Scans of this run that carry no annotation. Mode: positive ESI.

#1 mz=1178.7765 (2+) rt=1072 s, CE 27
large: [158.963 / 173.500 / 226.950 / 362.923 / 430.911 / 498.897 / 566.887 / 702.862]
small: [100.228 / 155.838 / 183.172 / 195.388 / 254.752 / 571.375 / 634.874 / 882.931 / 1355.778 / 1392.735]

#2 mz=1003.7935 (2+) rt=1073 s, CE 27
large: [90.977 / 136.383 / 147.733 / 158.963 / 172.772 / 173.504 / 226.950 / 234.063 / 252.453 / 410.645 / 420.884 / 430.914 / 553.097 / 806.629 / 860.002 / 1025.249 / 1070.852 / 1133.104 / 1325.400 / 1381.454 / 1498.025 / 1697.000]

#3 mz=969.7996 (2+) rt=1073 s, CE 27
large: [75.627 / 90.976 / 158.963 / 173.499 / 178.386 / 185.166 / 197.027 / 226.950 / 299.080 / 362.924 / 559.030 / 1168.399 / 1431.354]
small: [81.149 / 202.610 / 325.399 / 406.963 / 407.012 / 470.241 / 638.574]

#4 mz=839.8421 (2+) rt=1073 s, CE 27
large: [158.963 / 173.503 / 226.950 / 227.953 / 362.924 / 363.927 / 430.911 / 431.913]
small: [90.976 / 189.341 / 200.944 / 228.330 / 228.678 / 294.937 / 373.477 / 377.336 / 408.998 / 498.898 / 499.903 / 747.905 / 1022.123 / 1083.661]

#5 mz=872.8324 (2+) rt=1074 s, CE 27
large: [90.976 / 158.963 / 173.500 / 184.072 / 226.950 / 362.923 / 430.911 / 498.898 / 575.499 / 599.499]
small: [133.085 / 185.076 / 263.235 / 273.562 / 311.684 / 566.886 / 621.483 / 745.472 / 756.990 / 804.545 / 1371.815 / 1721.883]

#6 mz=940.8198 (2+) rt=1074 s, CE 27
large: [90.976 / 158.963 / 173.497 / 173.506 / 226.950 / 362.923 / 430.911 / 498.896]
small: [77.111 / 91.763 / 106.901 / 122.045 / 152.312 / 179.862 / 185.161 / 398.391 / 566.882 / 822.905 / 1110.521 / 1421.421 / 1444.435]

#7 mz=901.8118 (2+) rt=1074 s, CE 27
large: [90.976 / 127.956 / 129.460 / 158.964 / 173.496 / 173.506 / 184.072 / 216.922 / 226.950 / 352.896 / 362.925 / 385.385 / 397.026 / 408.626 / 408.664 / 420.883 / 430.913 / 601.518 / 602.519 / 603.532 / 604.533 / 963.593]

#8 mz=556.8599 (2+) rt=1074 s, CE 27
large: [158.963 / 173.505 / 216.921 / 226.950 / 352.895]
small: [80.947 / 89.059 / 90.976 / 111.964 / 133.085 / 173.495 / 177.111 / 198.955 / 258.433 / 286.964 / 344.732 / 362.923 / 371.226 / 407.009 / 1023.924]

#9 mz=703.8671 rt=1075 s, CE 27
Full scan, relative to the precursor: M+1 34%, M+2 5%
large: [158.963 / 184.072 / 226.950 / 227.953]
small: [89.059 / 90.976 / 133.085 / 159.967 / 168.059 / 306.172 / 338.038 / 362.924 / 363.928 / 406.834 / 406.869 / 430.911 / 431.916 / 462.656 / 552.735 / 699.850]

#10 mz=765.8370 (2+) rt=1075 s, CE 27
large: [90.976 / 158.963 / 173.499 / 184.073 / 216.922 / 226.950 / 352.895 / 362.925 / 406.954 / 406.990 / 407.022 / 420.885 / 430.913 / 479.487 / 488.868 / 533.540 / 552.435 / 1451.485]
small: [240.179 / 309.677 / 384.078 / 1108.264]

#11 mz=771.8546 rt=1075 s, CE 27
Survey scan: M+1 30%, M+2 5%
large: [90.976 / 158.963 / 184.072 / 226.950 / 227.953 / 362.924 / 430.911]
small: [89.059 / 125.165 / 266.068 / 285.309 / 299.012 / 348.778 / 363.927 / 406.431 / 431.914 / 487.499 / 628.008]

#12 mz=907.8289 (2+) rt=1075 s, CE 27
large: [90.976 / 158.963 / 173.498 / 173.507 / 226.950 / 227.953 / 362.924 / 363.927 / 430.910 / 431.915 / 498.897]
small: [92.760 / 142.375 / 316.541 / 406.549 / 406.654 / 461.337 / 625.508 / 771.734 / 1143.647 / 1388.319 / 1681.174]

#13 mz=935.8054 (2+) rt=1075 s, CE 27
large: [90.976 / 92.328 / 129.474 / 154.711 / 158.963 / 164.683 / 173.502 / 217.618 / 226.950 / 310.476 / 314.107 / 362.923 / 430.912 / 520.277 / 570.459 / 644.687 / 717.371 / 835.385 / 933.169 / 935.801 / 1047.085 / 1406.114]

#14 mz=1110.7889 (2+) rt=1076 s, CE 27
large: [158.963 / 173.496 / 173.505 / 226.950 / 362.924 / 430.911 / 498.898 / 566.884 / 634.871]
small: [90.976 / 139.508 / 294.937 / 407.318 / 407.361 / 407.392 / 407.422 / 513.087 / 702.859 / 734.420 / 1159.138 / 1308.270 / 1797.995]

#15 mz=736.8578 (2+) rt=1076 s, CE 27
large: [90.976 / 158.963 / 173.498 / 226.950 / 362.924 / 430.910]
small: [115.785 / 183.115 / 225.338 / 294.937 / 375.076 / 381.727 / 464.806 / 498.899 / 559.502 / 566.887 / 583.383 / 617.155 / 634.872 / 660.991 / 966.359 / 1115.300]

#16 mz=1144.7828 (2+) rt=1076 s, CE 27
large: [90.976 / 97.683 / 101.168 / 106.891 / 120.627 / 157.297 / 158.963 / 162.106 / 173.496 / 173.506 / 201.766 / 226.950 / 273.355 / 274.394 / 278.130 / 362.924 / 407.624 / 407.651 / 430.912 / 676.127 / 832.638 / 958.765]

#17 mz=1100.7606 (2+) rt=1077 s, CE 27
large: [91.940 / 109.628 / 158.963 / 160.948 / 173.497 / 205.954 / 226.950 / 228.610 / 275.873 / 352.896 / 362.924 / 410.101 / 420.882 / 430.910 / 488.872 / 556.858 / 614.064 / 731.515 / 746.959 / 1106.560 / 1324.113 / 1820.623]

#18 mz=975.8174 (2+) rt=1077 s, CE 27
large: [90.976 / 158.963 / 172.946 / 173.498 / 173.507 / 222.901 / 226.950 / 227.953 / 294.937 / 338.435 / 362.924 / 363.927 / 430.910 / 431.915 / 498.898 / 537.898 / 662.338 / 1697.068]
small: [92.027 / 408.558 / 421.211 / 789.389]

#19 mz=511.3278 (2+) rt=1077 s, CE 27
large: [80.054 / 87.044 / 89.059 / 102.067 / 133.085 / 148.826 / 148.837 / 148.849 / 148.858 / 155.098 / 173.501 / 177.111 / 199.124 / 221.137]
small: [75.541 / 94.720 / 97.842 / 124.080 / 146.093 / 148.868 / 149.081 / 159.659]

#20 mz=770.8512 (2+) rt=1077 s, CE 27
large: [226.950 / 362.924 / 430.911]
small: [90.976 / 158.963 / 173.504 / 184.072 / 294.937 / 498.898]

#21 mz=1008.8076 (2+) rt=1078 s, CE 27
large: [90.976 / 158.963 / 173.500 / 226.950 / 362.924 / 430.910 / 498.900 / 1695.950]
small: [86.144 / 132.905 / 142.284 / 164.530 / 168.277 / 171.418 / 239.828 / 302.779 / 407.042 / 407.072 / 407.099 / 705.471 / 1593.575 / 1921.907]

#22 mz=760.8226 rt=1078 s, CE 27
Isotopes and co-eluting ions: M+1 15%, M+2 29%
large: [184.072 / 216.921 / 226.950]
small: [86.096 / 158.963 / 185.075 / 352.895 / 362.925 / 420.882]

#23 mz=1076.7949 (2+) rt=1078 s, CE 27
large: [88.469 / 90.976 / 158.963 / 173.500 / 226.950 / 294.937 / 362.924 / 407.028 / 430.911 / 478.685 / 1417.547 / 1809.625]
small: [102.641 / 118.345 / 129.561 / 166.882 / 194.519 / 291.996 / 318.656 / 432.844 / 596.596 / 1248.359]

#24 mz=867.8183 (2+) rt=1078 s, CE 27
large: [90.976 / 98.657 / 148.351 / 158.963 / 166.776 / 173.495 / 173.505 / 190.909 / 216.922 / 226.950 / 352.895 / 362.924 / 406.515 / 410.221 / 420.881 / 430.910 / 526.069 / 576.581 / 717.265 / 1064.135 / 1095.009 / 1613.482]

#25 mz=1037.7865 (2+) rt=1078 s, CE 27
large: [83.707 / 90.976 / 92.835 / 113.649 / 115.738 / 133.290 / 158.963 / 173.495 / 173.505 / 226.950 / 304.850 / 362.923 / 407.359 / 407.399 / 457.627 / 747.533 / 968.560 / 1972.131]

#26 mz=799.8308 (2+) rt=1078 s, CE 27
large: [78.796 / 88.115 / 90.976 / 135.868 / 158.963 / 173.499 / 182.714 / 184.072 / 199.190 / 207.957 / 226.950 / 352.895 / 356.493 / 362.924 / 407.126 / 407.160 / 419.179 / 420.883 / 430.912 / 1293.881 / 1433.621 / 1451.892]

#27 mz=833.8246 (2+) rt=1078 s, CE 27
large: [90.976 / 97.635 / 106.040 / 141.192 / 158.963 / 173.497 / 173.507 / 216.922 / 226.950 / 362.925 / 400.100 / 406.395 / 406.431 / 406.462 / 420.882 / 430.910 / 504.221 / 677.544 / 1125.159]
small: [192.139 / 290.483 / 352.895]

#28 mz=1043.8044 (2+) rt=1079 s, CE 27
large: [92.169 / 158.768 / 158.963 / 173.500 / 203.641 / 226.950 / 227.953 / 283.314 / 289.860 / 362.924 / 363.927 / 392.263 / 406.286 / 408.105 / 408.143 / 408.171 / 430.911 / 431.915 / 566.885 / 963.180 / 995.629 / 1085.329]

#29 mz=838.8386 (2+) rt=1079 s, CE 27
large: [158.963 / 226.950 / 294.936 / 362.924 / 430.910 / 498.897]
small: [90.976 / 173.494 / 173.503 / 566.884]

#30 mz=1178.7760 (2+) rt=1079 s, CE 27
large: [90.976 / 158.963 / 173.502 / 226.950 / 362.924 / 430.910 / 498.898 / 566.884 / 634.872]
small: [84.015 / 95.995 / 97.224 / 144.135 / 274.150 / 398.136 / 413.492 / 476.335 / 601.783 / 626.662 / 702.857 / 1169.923 / 1795.216]

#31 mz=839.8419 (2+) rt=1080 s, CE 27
large: [90.976 / 158.963 / 226.950 / 227.953 / 362.923 / 363.926 / 430.911 / 431.914]
small: [84.784 / 87.551 / 87.691 / 100.456 / 173.498 / 173.505 / 178.392 / 294.937 / 309.827 / 354.360 / 383.488 / 468.665 / 498.898 / 673.192]

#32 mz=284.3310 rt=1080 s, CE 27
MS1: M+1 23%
large: [284.329]
small: [156.904 / 273.744]

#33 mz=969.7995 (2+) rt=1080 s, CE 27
large: [90.976 / 158.963 / 169.285 / 173.497 / 173.507 / 184.958 / 214.942 / 226.950 / 362.923 / 406.774 / 430.913 / 480.065 / 508.604 / 617.326 / 680.852 / 965.023 / 998.806 / 1020.993 / 1151.909 / 1262.532]

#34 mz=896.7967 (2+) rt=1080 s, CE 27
large: [97.996 / 130.298 / 173.495 / 173.504 / 216.922 / 226.950 / 253.126 / 352.895 / 362.925 / 375.645 / 420.882 / 430.912 / 455.318 / 488.873 / 498.900 / 599.499 / 780.957 / 945.443 / 1181.266 / 1181.799 / 1556.522 / 1728.754]

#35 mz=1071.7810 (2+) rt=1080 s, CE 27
large: [79.589 / 85.804 / 155.635 / 158.963 / 173.497 / 173.506 / 177.591 / 200.157 / 202.660 / 209.542 / 226.950 / 240.931 / 255.317 / 362.922 / 408.640 / 430.912 / 775.267 / 1060.474 / 1335.582]

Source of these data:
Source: Helicoverpa armigera
Instrument: Thermo Fusion Tribrid Orbitrap
This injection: treatment: artificial diet (control); medium: artificial diet; material: whole larvae; method: positive mode; time: early response (0.5-6 h); sample source: Early
Study: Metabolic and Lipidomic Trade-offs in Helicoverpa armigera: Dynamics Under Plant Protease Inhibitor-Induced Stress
